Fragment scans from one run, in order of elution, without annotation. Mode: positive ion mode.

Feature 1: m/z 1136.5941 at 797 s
#mz|int %
326.836|66.80
345.157|33.35
412.925|48.93
431.250|39.14
498.886|77.10
517.257|39.06
585.063|78.17
603.161|43.14
671.005|100.00
672.157|26.22
689.161|34.55
757.067|75.34
842.882|33.47
843.545|26.51

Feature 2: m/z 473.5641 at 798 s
#mz|int %
319.184|11.45
334.395|28.54
367.199|9.58
380.362|10.46
419.510|23.44
426.377|45.42
427.393|20.15
436.934|9.90
441.365|9.61
454.473|100.00
455.357|55.37
456.311|47.47
457.359|40.42
471.317|32.04

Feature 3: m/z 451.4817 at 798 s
#mz|int %
177.219|38.11
213.100|4.79
221.216|11.16
227.244|13.43
257.212|54.59
265.273|9.70
283.176|100.00
284.290|11.72
301.225|28.03
302.303|4.96
363.327|17.71

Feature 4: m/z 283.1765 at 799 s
#mz|int %
89.118|55.47
133.105|73.88
134.102|7.36
177.097|100.00
195.218|18.62
221.198|10.28
239.211|11.51
265.272|11.04

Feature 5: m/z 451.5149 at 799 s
#mz|int %
133.101|41.75
177.132|38.79
213.093|6.38
221.205|9.28
227.195|11.25
257.263|55.52
258.251|7.68
265.310|11.24
283.181|100.00
284.234|10.92
301.295|26.54
363.361|13.13
407.469|9.64
408.497|4.02

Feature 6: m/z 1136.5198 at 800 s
#mz|int %
327.035|56.69
345.221|23.86
412.956|46.39
431.210|36.72
498.982|79.30
517.268|32.30
584.967|68.16
603.256|38.62
670.914|100.00
689.251|24.38
757.043|65.14
843.036|39.65
928.883|25.29
1099.808|24.72

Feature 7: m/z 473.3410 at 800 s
#mz|int %
352.280|13.04
413.371|13.50
416.348|12.59
417.386|13.35
426.452|100.00
427.307|25.15
437.437|18.36
441.327|23.50
453.465|43.73
454.481|96.19
455.394|77.15
456.411|53.37
457.463|35.60
471.429|31.35

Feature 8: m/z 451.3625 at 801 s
#mz|int %
177.173|33.62
213.189|5.13
221.143|8.92
227.283|9.00
239.290|4.16
257.194|46.14
258.290|7.15
265.279|10.99
283.275|100.00
284.302|11.32
301.180|24.32
302.321|7.69
363.426|9.12
407.439|9.78

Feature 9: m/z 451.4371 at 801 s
#mz|int %
133.153|41.53
177.183|35.55
213.094|4.63
221.121|8.81
257.220|52.10
265.280|9.31
283.222|100.00
284.281|12.40
301.277|22.71
302.316|4.17
363.325|15.48
407.387|10.24
415.430|4.30
433.422|4.07

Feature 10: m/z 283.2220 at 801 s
#mz|int %
134.116|4.08
177.217|100.00
195.175|16.22
221.028|9.71
239.284|8.28
265.182|6.46

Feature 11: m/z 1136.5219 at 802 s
#mz|int %
241.035|29.03
326.852|75.73
345.297|26.90
412.953|41.82
431.263|41.92
498.865|100.00
517.154|40.55
585.185|73.29
603.206|49.12
671.108|80.13
689.202|41.65
757.064|66.31
842.920|46.02
929.008|34.67

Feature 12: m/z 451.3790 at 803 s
#mz|int %
133.157|45.02
177.175|33.89
213.231|5.33
221.248|8.06
227.269|14.40
257.240|55.22
265.319|9.27
283.199|100.00
284.232|12.37
301.253|27.12
302.324|4.05
363.374|12.54
407.372|13.26

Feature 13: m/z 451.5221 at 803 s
#mz|int %
133.104|38.55
177.082|35.77
213.186|5.94
221.242|12.17
257.295|48.58
265.229|11.88
283.246|100.00
284.279|13.05
301.238|25.90
302.373|5.66
363.345|15.21
407.423|10.38
415.232|6.78
433.344|7.75

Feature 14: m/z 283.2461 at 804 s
#mz|int %
90.111|13.20
178.127|21.70
195.225|100.00
221.122|53.66
265.134|26.51

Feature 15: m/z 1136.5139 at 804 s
#mz|int %
327.035|57.32
345.242|25.85
412.822|54.00
431.276|45.43
498.868|77.44
517.064|33.84
585.047|60.16
603.159|35.50
670.996|100.00
689.161|29.69
756.995|68.70
842.948|41.02
928.847|27.86
1117.712|26.93

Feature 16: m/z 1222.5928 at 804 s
#mz|int %
326.896|71.58
345.192|21.84
412.937|49.71
431.225|30.79
498.830|100.00
517.117|31.27
584.984|88.38
603.081|29.86
670.474|32.13
671.160|77.93
756.897|79.15
775.308|27.05
842.899|62.01
843.975|29.15

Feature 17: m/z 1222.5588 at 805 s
#mz|int %
326.879|55.66
412.875|42.38
431.315|30.59
498.935|79.83
517.216|22.01
584.856|98.68
603.215|34.96
670.937|100.00
672.128|22.01
757.002|61.96
758.169|23.45
775.230|24.28
843.153|35.38
929.086|23.18

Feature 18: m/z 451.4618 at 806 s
#mz|int %
133.135|40.45
177.105|35.52
213.072|5.01
221.200|9.67
227.213|21.09
257.321|40.67
265.286|9.52
283.182|100.00
284.323|11.47
301.240|25.76
302.296|6.56
363.301|15.14
364.400|4.14
407.456|11.63

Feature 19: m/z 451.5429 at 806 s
#mz|int %
213.133|5.90
221.277|10.59
227.274|33.84
239.154|6.74
257.282|50.00
265.145|10.10
283.275|100.00
284.330|11.82
301.208|28.74
363.336|15.36
407.381|13.68
415.177|7.65
433.345|9.39
435.453|5.76

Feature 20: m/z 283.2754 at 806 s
#mz|int %
89.116|55.91
133.085|100.00
178.167|12.43
195.148|6.38
221.134|14.31
239.121|10.64
240.197|4.75
265.116|16.39

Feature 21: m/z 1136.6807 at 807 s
#mz|int %
326.879|61.13
412.931|50.59
431.146|28.08
498.869|83.15
517.181|44.07
584.914|100.00
603.136|36.13
670.862|86.82
671.908|23.95
689.283|29.88
757.005|70.36
843.197|26.68
928.871|24.73
1100.733|28.78

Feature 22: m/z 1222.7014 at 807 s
#mz|int %
326.880|78.76
412.989|52.98
431.147|31.74
498.991|81.40
517.211|28.08
584.514|35.77
585.142|66.85
603.234|36.69
670.990|100.00
672.046|27.61
689.176|28.61
757.015|90.48
758.121|30.52
843.013|61.87

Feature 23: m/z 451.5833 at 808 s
#mz|int %
133.129|45.17
177.209|39.97
213.112|7.17
221.195|7.39
257.224|51.03
265.289|12.03
283.184|100.00
284.262|13.72
301.298|30.86
363.297|19.35
407.422|10.98
415.389|9.74
433.265|9.79
435.441|7.06

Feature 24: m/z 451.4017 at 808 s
#mz|int %
177.111|34.57
195.180|8.20
221.201|9.09
239.279|6.61
257.273|52.78
258.314|6.26
265.293|12.12
283.183|100.00
284.275|15.54
301.332|29.44
302.256|4.21
363.419|15.66

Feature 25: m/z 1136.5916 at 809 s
#mz|int %
241.023|26.73
326.955|91.89
413.149|58.84
431.138|34.99
498.871|84.91
517.272|42.50
584.974|89.55
603.213|33.20
671.073|100.00
689.348|27.95
757.207|51.46
843.218|35.72
928.872|31.86
1099.741|44.82

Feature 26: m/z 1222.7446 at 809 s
#mz|int %
326.885|64.11
345.232|26.64
412.894|62.01
431.224|29.71
498.976|85.01
517.167|35.16
584.833|100.00
603.177|34.81
671.036|84.57
689.223|27.49
757.133|92.38
775.359|24.39
843.007|57.57
928.952|42.38

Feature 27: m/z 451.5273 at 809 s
#mz|int %
133.094|49.51
177.149|40.36
227.224|52.29
257.184|52.05
265.148|9.25
283.257|100.00
284.336|11.91
301.173|26.00
363.264|18.27
407.292|12.28
415.394|14.20
433.342|13.37
434.413|11.30
449.331|9.45

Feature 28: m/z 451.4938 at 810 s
#mz|int %
177.196|39.36
213.165|6.51
221.213|9.08
257.202|44.41
258.203|7.67
265.229|5.89
283.263|100.00
284.252|8.86
301.271|32.13
302.340|5.81
363.311|13.76
364.233|4.47
407.327|10.03

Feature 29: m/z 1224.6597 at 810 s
#mz|int %
327.014|61.91
412.901|57.28
431.232|32.45
498.916|84.18
517.297|38.35
584.864|100.00
603.281|36.38
670.945|97.17
672.082|34.33
689.177|33.89
757.073|81.88
758.135|28.88
843.013|57.81
929.053|32.42

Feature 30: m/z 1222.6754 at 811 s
#mz|int %
326.954|63.92
345.275|26.95
412.893|55.57
431.227|38.04
498.934|92.68
517.176|33.37
585.038|100.00
603.196|42.48
671.081|97.71
689.194|37.87
756.523|33.69
757.163|68.80
843.016|61.08
929.054|29.66

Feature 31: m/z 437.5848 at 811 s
#mz|int %
89.065|12.49
133.092|39.21
177.115|31.59
199.156|10.01
221.218|8.96
239.114|9.45
243.259|47.44
265.217|8.75
283.279|100.00
284.222|11.09
287.191|26.39
349.404|14.77
393.388|10.99
419.431|10.89

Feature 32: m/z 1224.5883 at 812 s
#mz|int %
326.909|68.70
412.966|52.34
431.135|37.62
499.023|70.80
517.131|33.52
584.949|83.40
603.255|29.52
670.866|100.00
672.060|29.39
689.225|37.96
756.949|80.03
758.003|33.23
843.077|54.79
929.058|27.49

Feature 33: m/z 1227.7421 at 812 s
#mz|int %
625.378|46.87
711.368|82.67
712.453|24.28
797.449|78.45
798.442|27.25
883.484|100.00
884.558|31.97
969.602|82.44
970.551|54.33
1055.560|47.04
1056.572|33.37
1141.582|86.42
1142.617|62.00
1143.629|36.65

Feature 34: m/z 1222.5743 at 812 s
#mz|int %
327.092|61.52
345.237|29.30
412.901|60.79
431.217|34.35
498.352|28.71
498.997|72.27
517.229|29.91
584.916|100.00
603.212|39.06
671.140|97.90
689.136|30.98
757.143|73.19
842.997|56.10
928.971|35.52

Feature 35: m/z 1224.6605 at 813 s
#mz|int %
326.994|49.93
412.912|42.60
431.223|32.13
499.120|59.13
517.144|27.71
585.057|65.23
603.132|32.93
670.992|100.00
672.086|27.08
689.223|30.69
757.035|79.64
757.995|31.49
843.029|57.13
928.923|34.30

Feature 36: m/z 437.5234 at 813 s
#mz|int %
133.131|44.82
177.168|35.11
198.999|9.34
239.256|6.77
243.273|51.17
265.253|8.84
283.260|100.00
284.290|9.89
287.217|25.59
349.423|14.23
403.235|8.18
417.384|8.40
419.326|9.52
421.332|8.12

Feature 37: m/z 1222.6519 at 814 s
#mz|int %
326.999|74.41
412.843|56.59
431.197|31.84
498.857|82.13
517.230|34.01
585.027|96.73
603.217|36.40
671.006|100.00
689.136|30.18
756.523|28.91
757.150|58.79
758.159|26.42
843.209|47.85
929.098|26.98

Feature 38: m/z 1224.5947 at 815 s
#mz|int %
327.040|77.54
345.152|29.20
413.017|49.22
431.124|32.76
498.975|81.88
517.289|40.97
584.983|79.98
603.265|43.73
671.077|100.00
689.206|36.57
757.142|81.69
758.126|39.31
843.096|70.46
1014.962|29.44

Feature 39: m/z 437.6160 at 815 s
#mz|int %
133.095|41.06
177.154|31.86
221.121|9.19
239.174|7.91
243.241|49.34
265.214|10.88
283.267|100.00
284.332|11.68
287.215|26.29
349.354|11.70
393.243|10.99
403.282|9.75
419.360|11.30
421.429|8.09

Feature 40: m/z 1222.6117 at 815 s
#mz|int %
326.901|70.65
412.933|42.68
431.131|33.03
498.467|29.76
499.088|57.76
517.170|39.33
584.946|91.55
603.209|35.62
670.977|100.00
689.257|30.20
757.083|71.14
758.170|22.94
843.063|49.54
929.072|41.28

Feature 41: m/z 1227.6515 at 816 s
#mz|int %
326.940|50.95
585.983|45.47
670.839|50.80
672.030|60.28
672.984|62.08
711.411|56.57
758.101|47.91
758.984|48.09
797.436|74.86
883.411|77.43
969.553|74.24
1055.544|52.27
1141.623|100.00
1142.680|55.38

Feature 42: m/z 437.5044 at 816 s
#mz|int %
89.123|12.59
133.123|38.92
177.095|39.11
221.205|9.52
243.215|55.32
265.251|10.92
283.224|100.00
284.266|12.05
287.281|26.34
349.284|14.23
393.460|11.46
417.283|9.32
419.385|10.92
421.364|9.37

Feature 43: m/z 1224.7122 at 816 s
#mz|int %
326.910|72.95
413.000|44.43
431.154|35.99
498.986|65.77
517.261|33.76
585.034|77.49
603.247|36.01
670.915|100.00
671.994|33.50
689.220|37.48
756.941|83.06
758.008|25.05
843.020|48.78
929.121|30.96

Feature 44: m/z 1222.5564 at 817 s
#mz|int %
326.833|74.80
345.216|25.49
412.916|57.18
431.188|29.42
499.037|92.43
517.154|33.76
585.055|100.00
603.160|40.99
671.018|95.80
689.202|37.70
756.450|31.74
757.148|70.61
843.011|50.59
929.222|32.67

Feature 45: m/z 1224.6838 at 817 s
#mz|int %
326.881|74.56
345.177|29.13
412.864|48.63
431.194|33.74
499.024|77.88
517.122|40.94
585.078|98.83
603.193|40.21
671.067|100.00
672.032|36.11
689.197|37.48
757.082|81.59
842.918|87.94
929.005|51.56

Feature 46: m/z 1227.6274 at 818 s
#mz|int %
413.896|43.61
499.993|62.03
586.044|42.06
672.870|69.85
711.477|77.73
757.932|45.91
759.167|67.43
797.572|78.54
883.419|64.73
884.509|44.39
969.526|62.37
1055.542|66.63
1141.550|100.00
1142.599|63.23

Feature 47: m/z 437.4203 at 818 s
#mz|int %
89.070|15.86
133.142|45.21
177.193|40.31
221.203|11.79
239.197|8.90
243.208|58.64
265.202|10.96
283.241|100.00
287.171|28.03
349.332|19.32
393.412|14.07
419.278|16.56
420.301|10.05
421.230|10.87

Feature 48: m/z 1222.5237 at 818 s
#mz|int %
326.925|58.40
345.256|21.26
412.845|55.66
431.281|25.07
498.817|78.91
517.216|35.23
584.932|75.63
603.224|30.25
670.954|100.00
689.140|25.73
757.048|72.85
758.043|17.86
843.146|41.48
928.813|33.01

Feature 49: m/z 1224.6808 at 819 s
#mz|int %
327.024|70.21
345.229|30.64
412.943|54.59
431.221|31.40
498.892|100.00
517.197|41.33
585.125|91.65
603.208|41.60
671.088|79.49
672.007|37.48
689.213|35.47
757.088|71.14
842.953|65.67
929.129|36.08

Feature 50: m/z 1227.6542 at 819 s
#mz|int %
586.967|43.97
625.421|43.91
671.106|41.76
672.911|46.90
711.442|67.85
759.060|54.12
797.455|84.54
883.588|93.00
969.515|62.20
970.470|41.20
1055.445|78.14
1056.574|43.94
1141.657|100.00
1207.196|42.46

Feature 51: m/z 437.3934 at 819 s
#mz|int %
89.120|8.95
133.111|41.85
177.217|38.38
243.194|52.93
265.164|9.28
283.273|100.00
287.249|32.37
349.411|13.04
393.363|11.51
403.246|12.26
417.381|9.34
418.374|9.11
419.322|14.06
421.393|9.72

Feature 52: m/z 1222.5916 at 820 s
#mz|int %
326.964|56.69
345.224|30.10
412.824|66.36
431.220|36.25
498.952|100.00
517.200|33.50
585.090|87.70
603.175|35.25
671.107|90.09
689.154|40.72
756.916|91.16
775.175|25.49
842.981|65.43
929.001|31.01

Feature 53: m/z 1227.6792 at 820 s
#mz|int %
625.424|4.64
711.434|5.68
797.406|10.52
798.467|3.07
883.421|9.39
884.337|3.10
969.505|7.93
970.642|4.77
1055.506|7.67
1056.681|3.23
1141.733|8.38
1142.625|4.95
1191.948|3.48
1227.688|100.00

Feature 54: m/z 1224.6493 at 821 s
#mz|int %
326.934|48.71
412.812|52.20
431.159|26.73
499.045|67.24
517.123|31.86
584.575|24.80
585.178|53.42
603.275|38.55
670.935|100.00
689.190|29.64
756.965|77.78
758.075|36.38
843.113|54.20
929.126|27.05

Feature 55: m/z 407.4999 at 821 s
#mz|int %
360.346|100.00

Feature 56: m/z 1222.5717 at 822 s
#mz|int %
327.075|53.61
345.136|27.69
412.894|63.53
431.248|30.25
498.859|81.69
517.238|42.46
584.916|100.00
603.233|34.77
671.058|98.19
689.146|32.74
757.185|72.17
758.146|23.50
842.723|28.64
843.342|32.28

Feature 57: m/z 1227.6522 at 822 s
#mz|int %
498.909|30.50
584.731|22.96
625.276|37.82
672.050|28.86
711.465|49.25
797.478|39.13
883.549|79.68
884.510|27.48
969.581|48.45
1055.651|42.21
1056.553|25.64
1141.515|100.00
1142.568|41.77
1191.744|38.93

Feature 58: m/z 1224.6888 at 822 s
#mz|int %
326.910|73.58
412.927|59.81
431.192|31.08
498.818|87.26
517.254|37.23
584.898|100.00
603.251|44.02
671.123|85.69
672.186|30.49
689.159|33.15
757.044|87.16
758.109|33.47
843.065|66.31
929.076|37.77

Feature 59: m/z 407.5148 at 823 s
#mz|int %
360.385|100.00
361.345|23.46

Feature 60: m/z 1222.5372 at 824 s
#mz|int %
326.996|48.44
412.952|60.25
431.141|36.13
498.839|82.47
517.233|36.25
584.843|100.00
603.238|30.86
671.040|74.46
672.118|25.49
689.337|38.77
757.045|75.98
758.147|27.29
843.181|52.59
929.263|27.86

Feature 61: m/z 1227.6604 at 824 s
#mz|int %
625.318|3.83
711.429|8.84
797.391|9.06
798.630|2.79
883.450|10.45
969.620|10.66
970.566|3.49
1055.628|8.76
1056.512|3.40
1141.588|9.71
1142.626|4.17
1191.822|5.76
1192.801|3.37
1227.647|100.00

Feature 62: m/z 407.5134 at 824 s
#mz|int %
360.399|100.00
361.420|24.83

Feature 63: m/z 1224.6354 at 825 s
#mz|int %
327.131|47.00
413.206|32.79
431.231|28.22
498.952|67.33
517.241|32.96
584.984|70.51
603.314|40.97
670.920|100.00
672.049|33.62
689.139|34.35
757.041|76.32
758.104|26.03
843.017|48.00
929.119|33.57

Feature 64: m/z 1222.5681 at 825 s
#mz|int %
326.881|75.05
345.261|23.57
412.793|62.50
431.240|28.64
498.909|81.54
517.205|36.91
585.057|95.12
603.107|34.30
670.996|100.00
689.163|27.44
756.988|79.15
758.056|22.00
842.891|53.37
929.074|26.61

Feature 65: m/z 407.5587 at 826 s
#mz|int %
360.359|100.00
361.397|22.27

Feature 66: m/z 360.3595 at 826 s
#mz|int %
218.346|7.82
318.985|21.37
344.435|100.00

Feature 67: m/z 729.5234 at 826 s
#mz|int %
579.559|6.62
613.369|6.54
617.537|16.02
635.497|23.78
637.727|6.16
653.601|27.39
671.501|54.79
672.680|8.34
675.634|19.07
693.569|37.04
694.681|11.19
711.402|100.00
712.360|36.38
727.548|8.50

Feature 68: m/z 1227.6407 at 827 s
#mz|int %
625.382|5.82
711.349|8.83
712.445|5.96
797.403|10.42
883.502|10.78
884.593|5.19
969.559|6.69
970.478|4.97
1055.657|5.76
1141.582|11.98
1190.240|4.23
1191.439|7.14
1192.276|9.54
1227.624|100.00

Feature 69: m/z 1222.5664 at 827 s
#mz|int %
326.926|65.87
345.229|24.22
412.860|68.75
431.202|35.23
499.075|66.75
517.236|38.28
585.056|91.41
603.263|35.84
671.023|100.00
689.212|34.89
757.013|79.39
757.998|24.26
842.940|49.76
929.131|27.10

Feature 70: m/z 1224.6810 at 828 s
#mz|int %
327.021|69.53
412.815|69.43
498.987|100.00
517.217|39.28
585.036|93.80
586.038|32.86
603.192|48.80
671.129|99.66
672.084|42.87
689.107|45.21
756.667|55.66
757.311|59.86
842.987|79.59
929.120|44.97

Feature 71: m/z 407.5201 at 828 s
#mz|int %
360.372|100.00

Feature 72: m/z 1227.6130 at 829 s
#mz|int %
625.406|4.77
673.189|4.59
711.307|6.39
758.818|6.88
797.420|7.84
844.996|5.44
883.522|7.98
884.615|4.47
969.605|8.49
1055.532|5.81
1141.557|10.66
1142.705|6.20
1191.801|8.62
1227.596|100.00

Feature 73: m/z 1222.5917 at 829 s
#mz|int %
326.914|70.02
412.899|71.09
431.303|31.69
498.893|88.18
517.412|28.03
585.029|81.45
603.290|45.00
671.023|100.00
671.994|24.28
689.242|25.73
757.064|84.42
775.200|27.42
842.959|64.40
929.006|33.86

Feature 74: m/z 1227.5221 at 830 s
#mz|int %
327.062|54.98
498.778|52.91
584.884|42.63
586.047|53.24
671.230|40.93
672.791|51.70
711.470|64.13
758.809|51.34
797.429|47.49
883.649|48.74
969.564|89.07
1055.606|64.21
1141.585|90.53
1191.653|100.00

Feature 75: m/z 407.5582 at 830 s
#mz|int %
360.360|100.00
361.433|24.99

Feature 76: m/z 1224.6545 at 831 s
#mz|int %
326.886|75.39
412.990|55.76
431.122|36.82
499.010|82.03
517.259|37.28
584.901|100.00
603.212|44.58
671.060|78.47
689.255|28.15
757.079|83.40
758.073|33.96
775.186|29.20
843.127|56.84
929.085|37.94

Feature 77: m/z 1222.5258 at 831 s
#mz|int %
327.264|24.39
412.870|63.62
431.251|24.73
498.973|86.72
517.293|33.62
584.870|81.10
603.347|38.04
670.274|21.62
671.000|100.00
689.101|26.81
757.003|99.12
758.021|23.17
842.956|66.99
928.807|30.79

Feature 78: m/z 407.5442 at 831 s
#mz|int %
360.399|100.00

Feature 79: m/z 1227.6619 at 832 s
#mz|int %
672.417|33.38
711.359|50.00
797.344|92.12
883.636|77.57
884.650|47.94
969.585|54.59
970.712|47.18
1055.549|57.14
1141.673|97.12
1142.585|40.58
1191.147|33.81
1191.920|100.00
1209.674|57.09
1210.702|29.58

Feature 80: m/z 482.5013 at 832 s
#mz|int %
227.195|18.44
462.424|11.39
463.409|5.53
465.372|100.00
466.375|24.82

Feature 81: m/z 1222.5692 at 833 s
#mz|int %
326.962|57.67
412.845|70.70
431.224|33.76
498.971|64.65
517.149|34.69
584.975|100.00
603.145|29.91
670.897|93.99
672.038|28.17
756.881|93.90
757.926|22.71
775.328|20.45
843.171|49.22
929.131|26.07

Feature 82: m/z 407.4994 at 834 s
#mz|int %
360.371|100.00
361.427|28.20

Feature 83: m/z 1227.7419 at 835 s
#mz|int %
625.477|39.90
711.452|67.99
797.429|72.46
798.424|36.39
883.500|77.30
969.641|99.69
970.674|37.32
1055.537|39.59
1056.482|28.89
1141.692|87.92
1142.729|31.21
1191.752|100.00
1192.935|36.18
1209.531|83.55

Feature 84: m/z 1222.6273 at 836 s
#mz|int %
326.884|68.16
345.201|27.42
412.758|54.20
431.286|39.28
498.872|85.06
517.245|28.98
585.095|80.86
603.180|30.49
670.976|100.00
689.160|27.29
757.065|68.95
758.016|32.81
842.987|47.97
929.019|41.77

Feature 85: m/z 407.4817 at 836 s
#mz|int %
360.389|100.00
361.441|27.17

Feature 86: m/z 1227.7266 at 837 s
#mz|int %
625.506|33.86
711.432|38.83
797.493|73.74
846.114|33.89
883.539|50.03
969.569|60.94
1055.527|72.94
1056.588|35.32
1141.681|60.89
1142.800|76.71
1191.692|76.86
1192.821|39.38
1208.316|42.19
1209.597|100.00

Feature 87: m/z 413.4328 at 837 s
#mz|int %
283.283|5.30
301.296|5.49
341.267|8.04
352.385|32.74
355.102|6.76
368.422|16.24
375.340|6.90
377.335|6.24
393.287|40.92
394.400|16.28
395.371|87.94
396.421|24.30
397.335|24.05
411.366|100.00

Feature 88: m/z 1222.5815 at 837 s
#mz|int %
326.878|79.79
412.837|63.72
431.270|38.67
498.992|80.13
517.166|37.60
584.884|100.00
603.266|34.79
670.915|98.29
689.182|41.46
756.941|94.63
757.942|24.84
775.232|26.29
843.055|59.96
929.019|25.81

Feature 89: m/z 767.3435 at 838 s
#mz|int %
384.229|100.00
749.353|5.66
750.621|4.54
751.238|19.41

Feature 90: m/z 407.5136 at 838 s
#mz|int %
360.395|100.00

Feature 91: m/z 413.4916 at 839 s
#mz|int %
341.386|6.02
352.406|10.97
355.228|11.36
366.432|100.00
367.434|30.52
368.455|6.61
393.260|19.45
394.270|13.79
395.280|35.28
396.303|15.32
397.357|9.95
411.361|55.37

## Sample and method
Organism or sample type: Natrarchaeobius haloalkaliphilus
Mass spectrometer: LTQ XL
Material: archaeal biomass lipid extract
Setting: hypersaline lake isolate
Title: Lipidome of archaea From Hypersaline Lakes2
